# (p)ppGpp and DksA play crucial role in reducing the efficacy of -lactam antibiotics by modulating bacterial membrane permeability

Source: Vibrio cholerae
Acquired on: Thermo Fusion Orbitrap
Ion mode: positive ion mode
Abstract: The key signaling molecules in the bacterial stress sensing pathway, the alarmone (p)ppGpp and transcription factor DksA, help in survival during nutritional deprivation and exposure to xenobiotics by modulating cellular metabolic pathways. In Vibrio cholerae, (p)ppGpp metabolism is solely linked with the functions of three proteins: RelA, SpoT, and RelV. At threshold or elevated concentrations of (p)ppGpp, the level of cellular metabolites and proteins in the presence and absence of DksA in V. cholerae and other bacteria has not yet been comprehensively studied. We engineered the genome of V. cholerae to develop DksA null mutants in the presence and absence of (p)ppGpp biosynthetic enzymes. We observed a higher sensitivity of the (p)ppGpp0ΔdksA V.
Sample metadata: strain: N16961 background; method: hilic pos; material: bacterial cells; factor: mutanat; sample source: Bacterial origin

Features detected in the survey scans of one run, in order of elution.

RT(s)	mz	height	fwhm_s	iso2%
137	362.5549	9.4e3	31	-
137	121.0397	9.2e3	31	-
137	198.0641	9.1e3	35	-
137	523.5618	9.0e3	17	-
137	680.9936	8.9e3	47	-
137	925.0810	8.2e3	17	-
137	580.5596	7.8e3	28	-
137	143.0816	7.2e3	9	-
137	456.5188	6.9e3	42	-
137	684.5688	6.6e3	15	-
137	686.5655	6.0e3	17	-
137	738.5700	5.7e3	10	-
137	740.5662	5.4e3	16	-
139	376.2595	6.8e4	9	-
139	724.5298	3.2e4	44	-
139	723.5319	3.0e4	46	-
139	552.5587	2.7e4	31	-
139	551.5600	2.2e4	31	-
139	303.9794	1.6e4	46	-
139	174.1853	1.4e4	10	-
139	221.1698	1.1e4	9	-
139	607.5594	8.5e3	23	-
139	396.0455	6.5e3	26	-
139	126.0374	6.4e3	19	-
139	347.5166	6.1e3	28	-
139	246.1894	6.0e3	12	-
140	389.0565	7.8e4	33	-
140	88.0637	5.4e4	33	-
140	473.5540	4.9e4	31	-
140	720.0542	4.3e4	37	-
140	420.5508	3.9e4	31	-
140	474.5525	3.3e4	31	-
140	341.0454	3.2e4	31	-
140	363.5535	3.2e4	33	-
140	708.0729	2.8e4	35	-
140	500.0550	2.6e4	35	-
140	498.0579	2.4e4	30	-
140	524.5601	1.3e4	26	-
140	452.0449	1.2e4	30	-
140	615.5283	1.2e4	40	-
140	888.5318	1.0e4	19	-
140	743.9820	9.8e3	42	-
140	613.0520	9.5e3	30	-
140	434.2446	8.5e3	23	-
140	716.1350	8.5e3	26	-
140	517.9895	7.9e3	46	-
140	343.0419	6.9e3	24	-
140	602.0677	6.9e3	21	-
140	455.5200	6.7e3	40	-
140	369.5448	6.1e3	17	-
142	606.0620	7.6e4	31	-
142	365.5504	7.4e4	31	-
142	503.0511	7.0e4	35	-
142	656.0697	5.8e4	35	-
142	471.5570	5.4e4	31	-
142	664.0577	4.2e4	35	-
142	71.0372	4.1e4	31	-
142	417.5553	4.0e4	33	-
142	819.0739	3.4e4	30	-
142	367.5476	3.4e4	31	-
142	196.0671	2.8e4	35	-
142	713.5662	2.6e4	24	-
142	982.0773	2.3e4	35	62
142	872.5759	2.0e4	24	-
142	560.5280	2.0e4	44	-
142	90.0608	1.9e4	33	-
142	879.0662	1.8e4	35	-
142	73.0342	1.5e4	30	-
142	666.0543	1.5e4	31	-
142	249.0704	1.3e4	30	-
142	977.0855	1.2e4	26	-
142	247.0733	1.1e4	28	-
142	105.0902	1.0e4	30	-
142	870.5787	1.0e4	30	-
142	710.5707	8.4e3	31	-
142	578.5618	8.1e3	30	-
142	457.5172	7.7e3	35	-
142	128.0707	7.5e3	19	-
142	377.0137	7.2e3	23	-
142	687.5641	6.6e3	19	-
142	251.0674	5.9e3	24	-
142	399.0419	5.6e3	24	-
144	442.0598	6.2e4	35	-
144	364.5520	6.0e4	31	-
144	549.0648	4.3e4	31	-
144	392.0520	4.3e4	33	-
144	337.0516	3.9e4	31	-
144	565.5206	2.9e4	46	-
144	312.5472	2.8e4	33	-
144	311.5487	2.7e4	31	-
144	102.1278	2.3e4	53	-
144	817.0769	2.2e4	31	-
144	416.5566	1.9e4	26	-
144	291.0382	1.9e4	31	-
144	875.5715	1.8e4	30	58
144	475.5512	1.7e4	30	-
144	711.5685	1.7e4	28	-
144	550.5615	1.1e4	28	-
144	422.5478	9.8e3	31	-
144	314.5443	8.9e3	21	-
144	822.0686	6.9e3	17	-
144	728.5235	6.6e3	11	-
144	180.0376	6.3e3	17	-
144	351.5107	5.6e3	9	-
146	662.0607	7.6e4	33	-
146	609.0576	7.3e4	35	-
146	472.5555	5.8e4	33	-
146	230.0468	5.8e4	33	-
146	366.5490	5.6e4	33	-
146	870.0797	5.3e4	31	-
146	394.0489	3.0e4	31	-
146	397.0448	2.8e4	35	-
146	611.0544	2.5e4	31	-
146	823.0675	2.4e4	31	-
146	869.0808	2.3e4	30	-
146	714.5638	2.2e4	31	43
146	313.5457	2.2e4	24	-
146	390.0550	1.9e4	26	-
146	286.0441	1.5e4	33	-
146	527.5562	1.4e4	7	-
146	714.0297	1.4e4	46	-
146	725.0497	1.3e4	26	-
146	659.0654	1.3e4	11	-
146	183.0347	1.1e4	30	-
146	288.0411	1.1e4	28	-
146	482.0218	1.0e4	44	-
146	606.5613	9.6e3	30	-
146	346.0386	6.8e3	33	-
146	507.0455	6.0e3	28	-
146	93.9636	5.9e3	31	-
147	232.0438	7.8e4	31	-
147	339.0487	6.8e4	33	-
147	495.0629	5.2e4	35	-
147	344.0414	4.9e4	35	-
147	557.0528	4.2e4	30	-
147	234.0408	3.9e4	31	-
147	604.0651	3.9e4	30	-
147	447.0522	3.9e4	31	-
147	553.5573	3.3e4	30	-
147	194.0700	2.6e4	33	-
147	980.0804	2.5e4	35	-
147	505.0482	2.3e4	28	-
147	978.0833	2.1e4	31	-
147	874.5733	2.0e4	33	-
147	310.5502	1.8e4	30	-
147	555.5544	1.7e4	30	-
147	815.0788	1.1e4	35	-
147	284.0472	9.8e3	31	-
147	985.0726	7.0e3	21	-
149	661.0616	1.2e4	33	-
149	348.5150	9.9e3	44	-
149	199.9699	9.6e3	46	-
151	173.0921	2.5e4	21	-
151	720.0189	2.1e4	47	-
151	356.9826	2.1e4	47	-
151	91.9665	1.5e4	47	-
153	752.9288	8.6e4	7	-
153	136.6206	7.7e4	7	-
153	137.4732	7.4e4	7	-
153	758.9200	7.0e4	7	-
153	119.0353	6.0e4	12	-
153	750.9314	5.5e4	7	-
153	110.0350	5.4e4	12	-
153	308.2432	3.8e4	340	-
153	218.1751	2.8e4	18	-
153	316.2231	2.5e4	11	-
153	154.0724	2.1e4	10	-
153	297.2173	1.9e4	14	-
153	327.1068	1.6e4	17	-
153	370.1359	1.5e4	23	-
153	170.0964	1.3e4	67	-
153	758.2217	1.3e4	32	-
153	398.1307	1.2e4	12	-
153	441.3071	1.1e4	7	-
153	480.2804	9.8e3	156	-
153	356.3523	9.8e3	48	-
153	115.0755	9.0e3	11	-
153	346.2338	9.0e3	9	-
153	100.1122	7.7e3	16	-
154	272.1004	8.7e4	5	-
154	282.1197	7.7e4	9	-
154	775.8552	5.0e4	7	-
154	690.5072	4.9e4	32	-
154	773.8580	4.5e4	7	-
154	360.2017	4.3e4	11	-
154	777.8524	4.1e4	7	-
154	137.0640	3.2e4	10	-
154	137.0607	3.1e4	16	-
154	798.7813	3.0e4	5	-
154	468.5819	2.9e4	9	-
154	760.9161	2.2e4	10	-
154	446.2386	1.9e4	141	-
154	174.1277	1.5e4	12	-
154	326.0377	1.2e4	9	-
154	172.1526	1.0e4	9	-
154	286.3105	1.0e4	25	-
154	183.1127	9.9e3	10	-
154	684.2031	9.8e3	247	-
154	357.1154	9.2e3	14	-
154	181.0832	9.0e3	14	-
154	334.3034	8.7e3	25	-
154	436.2542	8.3e3	111	-
154	325.1018	7.9e3	16	-
156	330.3367	5.2e4	30	-
156	432.8952	4.1e4	14	-
156	398.7968	3.5e4	9	-
156	444.9287	3.2e4	9	-
156	470.5793	2.9e4	9	-
156	380.8255	2.7e4	10	-
156	322.8669	2.6e4	10	-
156	348.0915	2.5e4	16	-
156	342.2388	2.5e4	21	-
156	434.3128	2.0e4	21	-
156	216.1595	1.9e4	10	-
156	340.6856	1.8e4	9	-
156	490.2648	1.7e4	157	-
156	472.5764	1.6e4	7	-
156	590.7966	1.6e4	7	-
156	259.1289	1.5e4	12	-
156	414.9240	1.4e4	16	-
156	466.5847	1.3e4	9	-
156	562.7893	1.2e4	10	-
156	177.9969	1.1e4	9	-
156	462.9002	1.1e4	7	-
156	282.2792	9.7e3	63	-
156	175.0306	9.5e3	10	-
156	287.2217	9.4e3	28	-
156	448.2541	9.2e3	53	-
156	358.3680	9.1e3	25	-
156	578.7634	8.2e3	12	-
156	137.1063	7.4e3	9	-
156	175.1374	6.0e3	10	-
156	474.5741	5.7e3	25	-
158	175.9988	7.6e4	14	-
158	196.9836	7.0e4	12	-
158	340.9914	5.4e4	14	-
158	458.9054	4.9e4	9	-
158	170.0925	4.8e4	14	-
158	430.8979	4.7e4	16	-
158	437.9981	4.1e4	14	-
158	460.9026	4.0e4	9	-
158	442.9314	3.7e4	9	-
158	674.9674	3.6e4	12	-
158	642.8662	3.1e4	9	-
158	382.8227	3.1e4	10	-
158	137.1395	2.8e4	14	-
158	676.9648	2.4e4	12	-
158	342.9886	2.3e4	14	-
158	484.5559	2.1e4	9	-
158	340.1635	2.1e4	10	-
158	324.8642	1.9e4	10	-
158	592.7938	1.9e4	7	-
158	138.0543	1.8e4	10	-
158	601.0349	1.6e4	12	-
158	582.7578	1.4e4	7	-
158	505.1835	1.4e4	58	-
158	506.8279	1.4e4	12	-
158	114.0663	1.3e4	18	-
158	532.6852	1.3e4	12	-
158	490.8538	1.2e4	12	-
158	514.9858	1.2e4	9	-
158	270.1080	1.1e4	18	-
158	678.9622	9.4e3	9	-
158	360.9607	9.2e3	10	-
158	544.5118	9.2e3	7	-
158	660.9907	9.0e3	9	-
158	256.2635	8.4e3	203	-
158	218.1540	7.3e3	10	-
160	302.2075	8.2e4	12	-
160	404.1426	6.4e4	16	-
160	366.2864	6.0e4	10	-
160	137.0262	5.2e4	16	-
160	276.0689	4.8e4	21	-
160	137.0627	2.5e4	12	-
160	475.9539	1.6e4	16	-
160	400.7937	1.4e4	10	-
160	551.2503	1.4e4	10	-
160	422.0240	1.2e4	9	-
160	434.8928	1.1e4	12	-
160	160.0248	1.1e4	12	-
160	174.9730	1.1e4	12	-
160	394.9212	1.1e4	14	-
160	566.9364	1.1e4	9	-
160	564.7865	9.6e3	12	-
160	548.6591	9.6e3	7	-
160	384.1626	9.3e3	16	-
160	131.0816	9.2e3	37	-
160	315.2530	9.0e3	55	-
160	504.8305	8.4e3	12	-
160	199.1693	7.2e3	91	-
160	454.8772	6.9e3	12	-
160	556.2752	6.8e3	37	-
161	258.1701	2.5e4	17	-
161	136.9531	1.6e4	10	-
161	468.2721	1.1e4	17	-
161	306.2640	6.2e3	16	-
163	306.8687	7.6e4	7	-
163	308.8662	3.5e4	7	-
163	271.0748	1.3e4	7	-
163	380.8013	1.1e4	7	-
163	320.9886	1.1e4	9	-
163	387.2603	9.8e3	16	-
163	300.2018	6.0e3	19	-
165	427.0877	2.0e4	11	-
165	137.1073	1.1e4	14	-
165	342.1046	5.9e3	19	-
167	188.0917	1.8e4	11	-
167	218.9433	1.5e4	16	-
167	204.0282	1.3e4	16	-
167	417.2709	7.3e3	11	-
168	331.1249	8.7e4	9	-
168	311.1463	7.3e4	18	-
168	246.2064	4.7e4	14	-
168	269.1015	3.9e4	18	-
168	822.6693	1.8e4	14	-
168	266.0885	1.3e4	19	-
168	402.9376	9.8e3	12	-
168	337.3143	8.2e3	207	-
168	750.9315	8.0e3	14	-
168	543.1351	6.6e3	9	-
168	169.0374	6.3e3	9	-
168	664.4573	6.3e3	55	-
168	112.0758	5.7e3	49	-
170	327.0937	3.7e4	7	-
170	227.1026	3.2e4	9	-
170	796.7845	2.7e4	16	-
170	819.7110	2.6e4	16	-
170	164.0567	2.6e4	14	-
170	777.8523	2.5e4	16	-
170	460.2694	2.5e4	11	-
170	794.7875	2.4e4	18	-
170	370.1740	2.1e4	9	-
170	821.7081	1.9e4	16	-
170	520.1900	1.9e4	7	-
170	414.2154	1.6e4	21	-
170	820.6721	1.6e4	14	-
170	364.9817	1.5e4	14	-
170	485.2576	1.5e4	140	-
170	779.8493	1.4e4	16	-
170	780.8107	1.4e4	12	-
170	803.7368	1.3e4	35	-
170	841.6013	1.3e4	14	-
170	826.6638	1.3e4	19	-
170	824.6663	1.2e4	16	-
170	813.7194	1.1e4	37	-
170	97.0762	1.0e4	11	-
170	823.7055	9.6e3	12	-
170	805.7341	8.4e3	19	-
170	292.0462	8.3e3	11	-
170	366.9790	8.3e3	14	-
170	427.2917	7.8e3	11	-
170	781.8467	7.2e3	11	-
170	107.0704	6.8e3	113	-
170	784.8048	6.7e3	12	-
172	275.0751	5.1e4	12	-
172	253.0932	4.1e4	18	-
172	815.7167	2.2e4	16	-
172	373.2447	1.9e4	12	-
172	857.5750	1.7e4	37	-
172	536.1656	1.7e4	280	-
172	845.5958	1.7e4	12	-
172	880.5022	1.5e4	16	-
172	801.7398	1.5e4	19	-
172	176.0376	1.4e4	9	-
172	887.4546	1.1e4	35	-
172	248.7814	1.1e4	18	-
172	186.2216	1.0e4	7	-
172	802.7760	9.0e3	30	-
172	834.6491	8.8e3	11	-
172	329.0052	8.2e3	14	-
172	884.4965	8.1e3	11	-
172	721.5069	7.6e3	21	-
172	349.0078	7.2e3	12	-
172	514.8442	7.0e3	9	-
172	456.6024	7.0e3	11	-
172	408.1300	6.7e3	9	-
172	899.4339	6.6e3	32	-
172	761.8781	6.5e3	9	-
172	905.4257	6.3e3	32	-
172	200.0230	5.8e3	18	-
172	222.7961	5.7e3	9	-
174	262.7580	7.0e4	28	-
174	838.6433	2.4e4	16	-
174	188.8252	2.1e4	41	-
174	859.5725	1.9e4	18	-
174	842.6379	1.6e4	16	-
174	861.5698	1.6e4	18	-
174	866.5249	1.3e4	16	-
174	403.2552	1.2e4	19	-
174	799.7425	1.1e4	12	-
174	298.0968	1.1e4	25	-
174	778.8135	9.6e3	11	-
174	202.0125	9.3e3	16	-
174	442.2565	8.8e3	16	-
174	526.5405	8.8e3	12	-
174	167.0912	8.4e3	16	-
174	255.2430	7.1e3	58	-
174	904.3897	6.2e3	7	-
174	929.3137	5.9e3	11	-
174	289.2375	5.6e3	14	-
